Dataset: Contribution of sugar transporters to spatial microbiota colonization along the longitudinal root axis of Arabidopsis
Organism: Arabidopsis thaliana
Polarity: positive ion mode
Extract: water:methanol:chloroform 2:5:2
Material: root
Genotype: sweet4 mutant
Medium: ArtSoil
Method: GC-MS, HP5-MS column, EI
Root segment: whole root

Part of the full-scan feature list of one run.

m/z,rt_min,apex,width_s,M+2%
243.1,14.75,2.4e4,2,-
464.2,14.75,2.4e4,2,-
279.1,14.75,2.2e4,2,9
83.0,14.75,2.1e4,3,-
332.2,14.75,2.1e4,2,-
247.1,14.75,2.1e4,2,-
319.2,14.91,9.0e5,2,15
205.1,14.91,6.2e5,2,10
73.1,14.91,5.1e5,2,-
147.1,14.91,4.4e5,2,10
160.1,14.91,2.7e5,2,6
217.1,14.91,2.4e5,2,11
103.1,14.91,1.8e5,2,9
157.1,14.91,1.1e5,2,12
129.0,14.91,9.7e4,2,-
133.0,14.91,8.6e4,2,8
229.1,14.91,8.3e4,2,-
117.0,14.91,7.4e4,2,12
189.1,14.91,6.4e4,2,-
204.1,14.91,6.2e4,2,-
233.1,14.91,4.2e4,2,-
307.1,14.91,4.0e4,2,17
277.1,14.91,3.4e4,2,-
89.0,14.91,3.4e4,2,9
291.1,14.91,3.2e4,2,26
191.1,14.91,3.0e4,2,11
131.0,14.91,2.6e4,2,-
305.1,14.91,2.5e4,2,-
230.1,14.91,2.4e4,2,-
235.1,14.91,2.3e4,2,11
201.1,14.91,2.1e4,2,-
374.1,15.07,3.2e4,2,16
73.1,15.13,5.7e4,3,-
281.0,15.13,5.6e4,2,18
221.1,15.13,3.5e4,2,15
355.1,15.13,2.6e4,2,24
503.1,15.13,2.6e4,2,-
429.1,15.13,2.6e4,2,-
341.0,15.13,2.3e4,2,21
217.1,15.17,3.2e4,2,15
73.1,15.33,8.2e4,2,-
217.1,15.33,8.0e4,2,12
204.1,15.34,1.6e5,2,9
191.1,15.34,7.4e4,2,9
293.2,15.44,4.3e4,2,9
73.1,15.55,1.1e5,2,-
292.1,15.55,9.7e4,2,15
217.1,15.55,7.2e4,2,13
319.2,15.55,6.4e4,2,18
205.1,15.55,5.7e4,2,16
305.1,15.55,4.4e4,2,-
333.1,15.55,3.7e4,2,16
103.0,15.55,2.4e4,2,-
69.1,15.63,4.4e4,2,-
187.1,15.63,2.8e4,2,-
97.1,15.63,2.7e4,2,-
81.1,15.63,2.3e4,2,-
313.3,15.63,8.2e5,2,7
117.0,15.63,6.1e5,2,4
73.1,15.63,3.5e5,2,-
132.0,15.63,3.3e5,2,-
75.0,15.63,2.5e5,2,6
129.0,15.63,2.4e5,2,-
145.1,15.63,2.1e5,2,-
131.0,15.63,9.9e4,2,-
328.3,15.63,7.8e4,2,8
201.1,15.63,7.3e4,2,7
133.0,15.63,7.1e4,2,-
269.2,15.63,4.6e4,2,-
285.2,15.63,4.5e4,2,7
116.0,15.63,3.2e4,2,-
83.1,15.63,2.8e4,2,-
95.1,15.63,2.8e4,2,-
185.1,15.63,2.7e4,2,-
243.1,15.63,2.6e4,2,11
98.1,15.63,2.3e4,2,-
159.1,15.63,2.2e4,2,7
143.0,15.63,2.1e4,2,-
259.1,15.94,6.8e4,2,12
189.1,15.94,3.6e4,2,-
258.1,16.00,1.7e5,2,6
159.1,16.00,6.2e4,2,4
243.1,16.00,4.8e4,2,-
218.1,16.05,5.2e4,5,-
322.1,16.09,2.3e4,5,-
205.1,16.09,4.2e4,5,-
319.2,16.09,3.1e4,5,22
103.1,16.10,3.7e4,5,8
217.1,16.10,1.5e5,5,-
73.1,16.10,1.4e5,8,-
361.2,16.10,1.1e5,2,19
204.1,16.10,5.3e4,2,-
129.0,16.10,2.6e4,4,-
169.1,16.10,2.1e4,2,-
271.1,16.10,2.1e4,2,-
305.1,16.24,1.7e5,2,17
217.1,16.24,1.6e5,2,9
73.1,16.24,1.1e5,3,-
318.1,16.24,8.8e4,2,-
191.1,16.24,8.1e4,2,10
